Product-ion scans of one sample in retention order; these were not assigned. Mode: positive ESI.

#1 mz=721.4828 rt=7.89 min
dominant [above 70% of base peak] | 721.4845
major [30-70%] | 533.3803
minor [10-30%] | 211.0938	437.2135
trace [below 10%] | 109.1012	125.0960	189.1117	193.0829	227.1275	249.1097	309.2411	511.3983

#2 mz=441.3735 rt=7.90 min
dominant [above 70% of base peak] | 203.1793	423.3617
major [30-70%] | 107.0857	109.1014	121.1012	123.1169	205.1586	217.1949	221.1899
minor [10-30%] | 133.1010	135.1167	147.1170	161.1322	189.1634	191.1791	231.2105	245.2258	441.3773

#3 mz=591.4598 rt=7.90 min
dominant [above 70% of base peak] | 591.4611
major [30-70%] | 335.2187
minor [10-30%] | 195.0990
trace [below 10%] | 109.1010	147.1172	171.1384	209.1143	221.1149	235.1301	293.2101	307.1545	307.1887	317.2078	321.2387	352.6936	411.3627	445.3444	573.4463

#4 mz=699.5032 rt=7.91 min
dominant [above 70% of base peak] | 189.1119	227.1274
major [30-70%] | 125.0961	397.2213
minor [10-30%] | 107.0858	171.1013	245.1380	415.2331	511.3987
trace [below 10%] | 109.1014	123.1166	135.0806	143.1066	153.0907	267.2680	341.3055	493.3864	699.4929

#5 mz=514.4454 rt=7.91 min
dominant [above 70% of base peak] | 169.1221	279.2314
major [30-70%] | 109.1014
minor [10-30%] | 123.1169	127.1118	135.1169	153.1275
trace [below 10%] | 107.0857	119.0856	121.1013	137.1323	151.1482	173.1328	187.1475	209.1536	243.2096	251.2368	261.2209

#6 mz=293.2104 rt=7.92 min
dominant [above 70% of base peak] | 151.1116
major [30-70%] | 163.1114	223.1328	275.2005	293.2104
minor [10-30%] | 107.0857	119.0854	121.1012	145.1012	149.0961	165.1273	177.1272	187.1115	205.1219
trace [below 10%] | 109.0651	109.1012	135.1163	159.1167

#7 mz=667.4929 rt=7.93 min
dominant [above 70% of base peak] | 423.3615
minor [10-30%] | 369.2609
trace [below 10%] | 109.1013	123.1169	133.1008	135.0808	135.1171	149.1328	189.1632	191.1059	227.1267	241.1941	245.1383	267.2086	273.2199	359.0288	405.3495	649.4998

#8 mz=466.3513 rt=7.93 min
dominant [above 70% of base peak] | 149.0597	283.2628
minor [10-30%] | 105.0338	163.0752
trace [below 10%] | 269.2472

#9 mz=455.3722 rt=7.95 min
dominant [above 70% of base peak] | 125.0598
major [30-70%] | 143.0702
minor [10-30%] | 109.1015	115.0757	123.1169
trace [below 10%] | 111.1170	113.0600	125.1327	137.1324	147.1170	151.1481	153.0903	175.1491	396.3711

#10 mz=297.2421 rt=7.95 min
dominant [above 70% of base peak] | 183.1379
minor [10-30%] | 107.0857	109.1014	121.1014	123.1168	135.1168	153.1272	169.1583	251.2363	279.2318
trace [below 10%] | 125.0961	141.1271	149.1326	159.1167	233.2266	243.2103	256.2628	261.2209

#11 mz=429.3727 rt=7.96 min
dominant [above 70% of base peak] | 393.3511	411.3616
major [30-70%] | 127.0755	157.1011	159.1167	429.3717
minor [10-30%] | 107.0859	109.1014	111.1171	128.0788	133.1011	135.1169	145.1011	147.1167	149.1325	175.1116	211.1483	253.1948

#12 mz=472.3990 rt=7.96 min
dominant [above 70% of base peak] | 125.0598
major [30-70%] | 143.0702
minor [10-30%] | 109.1014
trace [below 10%] | 111.1171	113.0601	115.0756	123.1170	125.1325	131.0702	137.1324	151.1479	161.0810	165.1640	277.2880	295.2990	447.3462

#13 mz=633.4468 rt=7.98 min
dominant [above 70% of base peak] | 633.4461
major [30-70%] | 211.0938
minor [10-30%] | 445.3433
trace [below 10%] | 209.0782	321.2390	423.3604	463.3545	615.4236

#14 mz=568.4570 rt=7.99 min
dominant [above 70% of base peak] | 195.1012
major [30-70%] | 167.1068	183.1015
minor [10-30%] | 125.0965	139.0752	145.1011	149.0960	151.1120	177.0905	277.1803
trace [below 10%] | 101.0602	133.1011	137.0959	139.1113	153.0914	165.0908	213.1115	259.1689

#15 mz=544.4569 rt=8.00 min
dominant [above 70% of base peak] | 341.3043
major [30-70%] | 123.1169	187.1329	243.1586
minor [10-30%] | 109.1018	133.1011	509.4185
trace [below 10%] | 105.0709	107.0858	109.0648	149.0704	167.1067	176.1850	209.1166	210.1222	396.3105	397.3565	511.3839

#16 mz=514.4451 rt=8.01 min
dominant [above 70% of base peak] | 233.2260
major [30-70%] | 121.1012	135.1167	149.1323	261.2207	279.2312
minor [10-30%] | 101.0600	107.0857	109.1014	123.1169	137.1326	151.1115	159.1169	163.1482	167.1429	177.1272	195.1377	243.2107

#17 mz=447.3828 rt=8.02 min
dominant [above 70% of base peak] | 393.3512	411.3617
major [30-70%] | 157.1011	429.3704
minor [10-30%] | 105.0701	109.1015	123.1171	135.1167	145.1013	147.1166	149.1324	159.1167	171.1161	175.1121	185.1316	189.1269	199.1480	271.2046

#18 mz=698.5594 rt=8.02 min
dominant [above 70% of base peak] | 262.2525
minor [10-30%] | 267.1201
trace [below 10%] | 104.0685	109.1015	110.9165	119.0856	125.0963	133.1012	149.0969	163.1112	167.1069	230.8296	247.9129	250.2528	268.1247	280.2625	462.0002	602.5439

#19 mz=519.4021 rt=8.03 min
dominant [above 70% of base peak] | 235.1304	519.4012
major [30-70%] | 319.2237
trace [below 10%] | 109.1013	167.0551	189.0902	233.1147	234.1179	284.3276	456.8525

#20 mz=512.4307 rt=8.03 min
dominant [above 70% of base peak] | 175.1116	193.1222
major [30-70%] | 101.0601	113.0599	133.1011	211.1325
minor [10-30%] | 105.0703	129.0546	147.1166	151.1117	157.1011	165.1274
trace [below 10%] | 107.0859	109.1016	119.0857	121.1013	125.0598	471.3716

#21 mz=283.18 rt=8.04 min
dominant [above 70% of base peak] | 231.8994
major [30-70%] | 213.8880	236.8781
minor [10-30%] | 208.8832	218.8678	241.8836	259.8931
trace [below 10%] | 107.0851	110.0489	190.8727	206.8675	215.9035	224.8777	226.8948	247.8941	249.9098	275.7861	280.1682

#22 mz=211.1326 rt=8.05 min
dominant [above 70% of base peak] | 113.0599	133.1012
major [30-70%] | 101.0600	105.0701	147.1167	157.1009	175.1117	193.1218
minor [10-30%] | 119.0858	125.0599	129.0550	151.1114	165.1270	211.1318
trace [below 10%] | 105.0337	109.0651	119.9570	149.0594

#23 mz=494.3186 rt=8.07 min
dominant [above 70% of base peak] | 309.1046	365.1671
major [30-70%] | 253.0420
trace [below 10%] | 147.1166	327.1145	383.1746	421.2302

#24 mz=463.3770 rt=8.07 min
dominant [above 70% of base peak] | 177.0907
major [30-70%] | 445.3661
minor [10-30%] | 111.1170	137.0595	139.0754	165.0549	179.0702	399.3601	403.3569	417.3696
trace [below 10%] | 109.1013	149.0959	151.0745	161.0958	165.0907	167.0704	193.0860	427.3580

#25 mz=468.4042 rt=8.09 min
dominant [above 70% of base peak] | 177.1271
major [30-70%] | 135.1167	149.1325	159.1167
minor [10-30%] | 107.0857	121.0647	195.1379
trace [below 10%] | 101.0600	119.0856	121.1012	123.1168	131.0859	133.1012	135.0805	139.0753	149.0967	153.0904	468.4029

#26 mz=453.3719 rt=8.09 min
dominant [above 70% of base peak] | 137.1323
major [30-70%] | 109.1014	123.1168	203.1792	393.3508
minor [10-30%] | 121.1013	135.1167	149.1323	173.1322	175.1480	179.1792	187.1478	201.1635	213.1634	215.1791	241.1946	243.2103	255.2102

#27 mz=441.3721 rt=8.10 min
dominant [above 70% of base peak] | 109.1014	441.3717
major [30-70%] | 107.0857	121.1012	123.1169	133.1010	135.1167	137.1323	149.1323	245.2259	257.2259	271.2415
minor [10-30%] | 119.0856	147.1165	161.1322	175.1480	231.2102	303.2314

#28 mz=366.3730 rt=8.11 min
dominant [above 70% of base peak] | 109.1014	111.1170	135.1167	149.1325
major [30-70%] | 100.0760	107.0858	111.0807	114.0915	121.1013	123.1170	125.0962	128.1070	142.1223	163.1479	331.3362	349.3449	366.3720
minor [10-30%] | 153.1275

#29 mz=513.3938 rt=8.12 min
dominant [above 70% of base peak] | 203.1792
major [30-70%] | 189.1635	191.1792
minor [10-30%] | 393.3509
trace [below 10%] | 107.0858	109.1014	119.0855	121.1013	133.1011	135.1168	147.1167	163.1478	175.1481	201.1635	217.1948	231.2104	263.1999	453.3699

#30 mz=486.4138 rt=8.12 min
dominant [above 70% of base peak] | 125.0598
major [30-70%] | 143.0703
minor [10-30%] | 109.1016	115.0757	123.1169
trace [below 10%] | 107.0858	111.1169	113.0600	122.8856	125.1322	137.1325	291.3041	309.3139	441.3739	447.3458

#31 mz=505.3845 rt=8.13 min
dominant [above 70% of base peak] | 505.3844
major [30-70%] | 464.3575
minor [10-30%] | 400.2588
trace [below 10%] | 121.0985	143.9406	193.0844	408.4476

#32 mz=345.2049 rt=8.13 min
dominant [above 70% of base peak] | 243.1382	261.1476	327.1950
major [30-70%] | 201.1268	345.2043
minor [10-30%] | 271.1314	289.1428	309.1841
trace [below 10%] | 107.0858	121.1008	149.1321	163.0747	173.1318	191.1432	201.0918	209.0814	275.1265	285.1472

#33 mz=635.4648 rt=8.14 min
dominant [above 70% of base peak] | 211.0938	617.4532
minor [10-30%] | 635.4609

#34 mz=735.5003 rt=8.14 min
dominant [above 70% of base peak] | 735.5004
minor [10-30%] | 423.1979	547.3977	561.4104
trace [below 10%] | 125.0958	133.0862	178.9173	197.0773	199.1606	211.0934	213.1102	227.1272	295.1891	317.7617	411.3602	443.3299	525.4138	539.4279

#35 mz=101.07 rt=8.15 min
dominant [above 70% of base peak] | 101.0713
minor [10-30%] | 101.0793
trace [below 10%] | 101.1078	101.1158

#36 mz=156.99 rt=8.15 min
dominant [above 70% of base peak] | 115.9642
minor [10-30%] | 133.9748

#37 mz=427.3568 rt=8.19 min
dominant [above 70% of base peak] | 409.3455	427.3564
major [30-70%] | 109.1014	173.0960
minor [10-30%] | 105.0703	107.0858	111.1172	121.1015	123.0808	123.1169	133.1012	135.1168	137.1324	145.1011	149.1322	151.0755	159.1170	175.1116

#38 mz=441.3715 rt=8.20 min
dominant [above 70% of base peak] | 441.3727
major [30-70%] | 107.0858	109.1014	121.1013	123.1169	133.1013	135.1167	137.1324	149.1326	245.2259	271.2415
minor [10-30%] | 119.0856	147.1169	161.1323	175.1480	231.2105	257.2264	303.2311

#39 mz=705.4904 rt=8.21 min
dominant [above 70% of base peak] | 705.4927
minor [10-30%] | 517.3882	533.3805
trace [below 10%] | 109.1016	162.9586	195.0987	211.0937	224.9902	227.1269	290.1091	307.2628	395.7882	421.2170

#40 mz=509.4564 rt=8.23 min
dominant [above 70% of base peak] | 109.1015
major [30-70%] | 107.0857	111.1170	119.0858	121.1014	123.1171	133.1012	135.1166	147.1165	149.1324	161.1324	175.1482	245.2259
minor [10-30%] | 105.0703	137.0959	163.1478	165.1271	189.1634

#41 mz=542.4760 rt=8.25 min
dominant [above 70% of base peak] | 169.1221	279.2316
major [30-70%] | 109.1013
minor [10-30%] | 123.1168	127.1118	135.1169	183.1375	227.2002	261.2213
trace [below 10%] | 117.9036	121.1015	137.1322	147.1160	151.1120	195.1379	233.2257	243.2105	251.2365

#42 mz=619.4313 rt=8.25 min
dominant [above 70% of base peak] | 619.4390
minor [10-30%] | 195.0988	209.0784	335.2191
trace [below 10%] | 107.0856	109.1015	133.1014	161.1337	178.0328	181.0830	199.1704	205.1945	317.1735	321.2388	335.1816	337.2329	396.3701

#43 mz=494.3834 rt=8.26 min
dominant [above 70% of base peak] | 163.0752	297.2784
major [30-70%] | 105.0338
minor [10-30%] | 149.0598	311.2939
trace [below 10%] | 109.1016	253.0413	309.1053	318.7915	336.8013	365.1671

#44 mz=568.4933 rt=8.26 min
dominant [above 70% of base peak] | 138.0912	156.1018
major [30-70%] | 174.1125	550.4825	568.4943
minor [10-30%] | 110.0966	120.0808	121.0651	126.0916	139.0751
trace [below 10%] | 109.1013	111.0806	121.1013	133.1007	137.0959	165.0908	183.1007	532.4705

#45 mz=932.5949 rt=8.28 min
dominant [above 70% of base peak] | 395.0239
minor [10-30%] | 349.0186	367.0290	413.0344
trace [below 10%] | 113.8552	183.7862	251.0546	277.0338	305.0290	321.0235	323.0393	377.0122	469.0983	764.5649

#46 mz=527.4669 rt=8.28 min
dominant [above 70% of base peak] | 109.1014	245.2259
major [30-70%] | 107.0857	111.1169	119.0855	121.1012	123.1169	133.1010	135.1167	137.0960	137.1325	147.1166	149.1325	155.1427	161.1322	165.1270	175.1479	263.2375

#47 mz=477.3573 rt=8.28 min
dominant [above 70% of base peak] | 163.0752	297.2785
major [30-70%] | 105.0338	149.0595	311.2942
trace [below 10%] | 105.0704	109.1014	123.1172	137.1324	163.1483	253.0418	286.1894	309.1056	349.8742	365.1675	430.0887

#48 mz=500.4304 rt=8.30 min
dominant [above 70% of base peak] | 125.0597
major [30-70%] | 143.0702
minor [10-30%] | 109.1015	123.1169
trace [below 10%] | 111.1171	113.0598	115.0756	125.1323	131.0700	137.1323	151.1477	153.0905	165.1636	305.3196	323.3314	447.3403

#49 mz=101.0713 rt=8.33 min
dominant [above 70% of base peak] | 101.0714
minor [10-30%] | 101.0349	101.0793	101.1077
trace [below 10%] | 101.1154

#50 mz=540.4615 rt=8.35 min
dominant [above 70% of base peak] | 175.1116	193.1221
major [30-70%] | 101.0601	113.0599	133.1011	211.1325
minor [10-30%] | 105.0705	129.0545	138.0910	147.1164	151.1116	157.1005	165.1273	227.1997
trace [below 10%] | 119.0854	125.0598	228.2039	522.4510

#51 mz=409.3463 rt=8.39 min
dominant [above 70% of base peak] | 409.3457
minor [10-30%] | 147.0804	173.0961
trace [below 10%] | 105.0702	107.0857	109.1015	121.0651	121.1014	123.1169	133.1009	135.1167	137.1323	149.1323	159.0799	163.1483	257.0438	269.1894	391.3348

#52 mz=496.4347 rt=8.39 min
dominant [above 70% of base peak] | 177.1272
major [30-70%] | 135.1167	149.1324	159.1168	195.1378
minor [10-30%] | 107.0859	121.0649	133.1010	478.4254
trace [below 10%] | 101.0601	119.0856	121.1014	131.0858	133.0860	135.0802	139.0753	238.1777	439.7603

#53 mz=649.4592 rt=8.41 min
dominant [above 70% of base peak] | 649.4628
major [30-70%] | 211.0937	393.2239
minor [10-30%] | 227.1277	439.3758	505.3497
trace [below 10%] | 109.1010	127.1111	189.1113	249.1080	283.2616	284.2649	369.2585	371.2403	393.1742	461.3639	483.3645	590.5875

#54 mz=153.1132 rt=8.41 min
dominant [above 70% of base peak] | 112.0872	153.1133
minor [10-30%] | 110.0714	111.0796	111.0918	136.0867
trace [below 10%] | 101.0117	107.0859	109.0761	109.1014	117.9595	118.9675	126.1026	135.1168	135.9705

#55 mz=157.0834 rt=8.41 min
dominant [above 70% of base peak] | 115.9642
major [30-70%] | 157.0835
minor [10-30%] | 133.9745
trace [below 10%] | 105.0857	121.1013	143.8541

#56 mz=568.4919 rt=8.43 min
dominant [above 70% of base peak] | 151.0751
major [30-70%] | 107.0857	109.0653	145.1010	151.1117	161.1323	163.1117	179.1428	193.0863	277.2156	295.2265
minor [10-30%] | 119.0858	121.1015	133.1014	135.1168	139.1113	159.1162	221.1531

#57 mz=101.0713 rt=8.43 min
dominant [above 70% of base peak] | 101.0713
major [30-70%] | 101.0348
minor [10-30%] | 101.1077

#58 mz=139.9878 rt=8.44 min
dominant [above 70% of base peak] | 116.9720
minor [10-30%] | 122.0713
trace [below 10%] | 111.0918	123.0552	123.0918	126.9677	139.9874

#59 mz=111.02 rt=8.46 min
dominant [above 70% of base peak] | 111.0919
trace [below 10%] | 110.0717	111.0443	111.0562	111.0675

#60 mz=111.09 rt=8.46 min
dominant [above 70% of base peak] | 111.0919
trace [below 10%] | 102.9564

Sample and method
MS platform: qExactive
Method: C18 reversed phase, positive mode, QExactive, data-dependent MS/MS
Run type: blank
Title: Fermentation Festival Samples GNPS
